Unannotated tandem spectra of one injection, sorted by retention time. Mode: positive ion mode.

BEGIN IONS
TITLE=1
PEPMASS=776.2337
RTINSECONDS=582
355.0712 100
299.0630 57
356.0731 26
359.0277 23
361.0269 22
223.0611 20
429.0865 20
285.0088 19
360.0274 19
357.0695 15
END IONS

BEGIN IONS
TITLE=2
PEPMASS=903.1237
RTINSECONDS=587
903.1245 100
563.3741 18
447.2879 16
505.3350 13
738.5057 13
175.1315 12
389.2525 11
621.4167 11
737.5028 9
795.5386 7
END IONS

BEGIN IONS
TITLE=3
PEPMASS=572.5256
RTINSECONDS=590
282.2815 100
264.2683 55
554.5165 48
283.2852 37
300.2889 35
555.5197 30
265.2539 25
536.5048 15
252.2709 13
318.2951 9
END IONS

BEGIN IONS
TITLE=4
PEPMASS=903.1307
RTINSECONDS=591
903.1262 100
505.3418 26
447.2923 23
389.2491 20
621.4166 16
853.5716 12
679.4543 11
175.1321 11
313.2037 9
795.5295 9
END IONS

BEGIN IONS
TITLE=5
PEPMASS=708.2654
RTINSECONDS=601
667.2380 100
669.2324 65
668.2382 32
670.2417 10
668.7467 10
651.2164 8
685.2469 7
433.1221 7
653.2088 6
687.2430 6
END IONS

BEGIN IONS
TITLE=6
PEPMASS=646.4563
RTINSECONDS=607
621.4200 100
447.2890 86
578.5161 83
389.2478 76
505.3357 76
563.3719 67
409.7688 45
445.2802 44
467.3139 44
438.2857 36
END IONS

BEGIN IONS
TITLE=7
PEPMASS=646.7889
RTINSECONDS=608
447.2922 100
621.4162 81
505.3334 69
389.2513 59
563.3760 59
564.3837 41
331.2115 41
578.5128 37
351.7284 36
409.2615 33
END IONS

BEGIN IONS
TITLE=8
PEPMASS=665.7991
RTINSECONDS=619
389.2545 100
505.3393 94
447.2935 80
621.4219 74
563.3814 61
496.3275 60
467.8083 40
117.0868 38
409.2660 35
136.0623 35
END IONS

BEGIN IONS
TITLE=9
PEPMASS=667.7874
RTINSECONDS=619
667.7930 100
563.3721 17
438.2856 16
621.4156 15
389.2509 15
447.3008 14
467.3078 14
331.2068 11
409.2672 11
505.3332 9
END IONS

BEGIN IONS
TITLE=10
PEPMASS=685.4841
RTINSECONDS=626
389.2502 100
679.4677 65
505.3353 64
447.2959 63
563.3762 61
467.3053 58
233.1769 54
621.4221 47
175.1320 43
117.0929 41
END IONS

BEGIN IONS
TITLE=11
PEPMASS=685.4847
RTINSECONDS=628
679.4583 100
563.3752 95
389.2488 94
438.2865 90
447.2910 80
496.3255 76
313.1990 73
505.3368 70
621.4193 68
467.3068 61
END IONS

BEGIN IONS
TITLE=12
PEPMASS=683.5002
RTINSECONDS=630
621.4138 100
447.2913 79
563.3727 67
505.3392 63
175.1322 59
680.4643 43
233.1743 36
389.2475 35
467.3025 35
448.3022 34
END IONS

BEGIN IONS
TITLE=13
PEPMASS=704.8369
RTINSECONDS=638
621.4151 100
389.2536 99
563.3769 91
447.2957 90
679.4592 86
438.2882 70
505.3327 60
680.4676 56
622.4247 51
554.3727 42
END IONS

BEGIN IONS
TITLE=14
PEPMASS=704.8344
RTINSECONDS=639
447.2949 100
438.2870 89
505.3343 79
621.4178 77
389.2533 69
679.4604 62
563.3831 61
380.2463 50
467.3062 48
525.3535 37
END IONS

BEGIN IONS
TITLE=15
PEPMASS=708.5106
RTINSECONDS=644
551.3295 100
607.3931 85
495.2655 78
663.4551 75
552.3320 43
706.8163 40
706.4836 35
706.1484 35
608.3928 34
664.4617 30
END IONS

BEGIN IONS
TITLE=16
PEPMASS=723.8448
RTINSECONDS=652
389.2506 100
505.3297 92
679.4565 87
447.2988 84
621.4191 74
175.1342 70
467.8121 51
117.0906 51
525.8510 50
563.3719 49
END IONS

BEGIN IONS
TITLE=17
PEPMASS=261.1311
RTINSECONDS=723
261.1308 100
161.0999 11
202.1417 10
178.0720 9
192.1484 8
159.0595 7
111.0805 7
163.0752 6
241.1385 6
105.0258 6
END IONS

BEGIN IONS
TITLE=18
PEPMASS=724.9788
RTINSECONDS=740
701.9605 100
703.9566 33
683.9529 22
711.9545 19
702.9634 14
582.0131 10
681.9557 10
685.9448 8
602.0179 6
713.9594 5
END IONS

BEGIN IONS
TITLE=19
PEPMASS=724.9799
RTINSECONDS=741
701.9601 100
703.9585 43
683.9517 24
711.9600 16
702.9667 15
681.9550 13
713.9614 8
685.9437 7
637.9451 7
582.0255 7
END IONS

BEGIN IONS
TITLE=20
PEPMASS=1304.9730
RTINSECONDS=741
701.9615 100
703.9596 41
683.9525 22
1304.9694 18
702.9609 16
711.9551 12
685.9489 9
704.9680 6
713.9522 4
684.9529 4
END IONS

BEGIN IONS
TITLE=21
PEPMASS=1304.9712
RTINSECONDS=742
701.9611 100
703.9599 41
683.9515 19
1304.9771 18
711.9538 11
702.9661 11
685.9482 7
713.9542 5
END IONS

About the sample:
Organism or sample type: Mus musculus
Acquired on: impact
Run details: material: caecum tissue; health: healthy; method: C18 RP-UHPLC, Bruker Maxis Impact, positive ESI; extract: methanol-water (1:1)
Data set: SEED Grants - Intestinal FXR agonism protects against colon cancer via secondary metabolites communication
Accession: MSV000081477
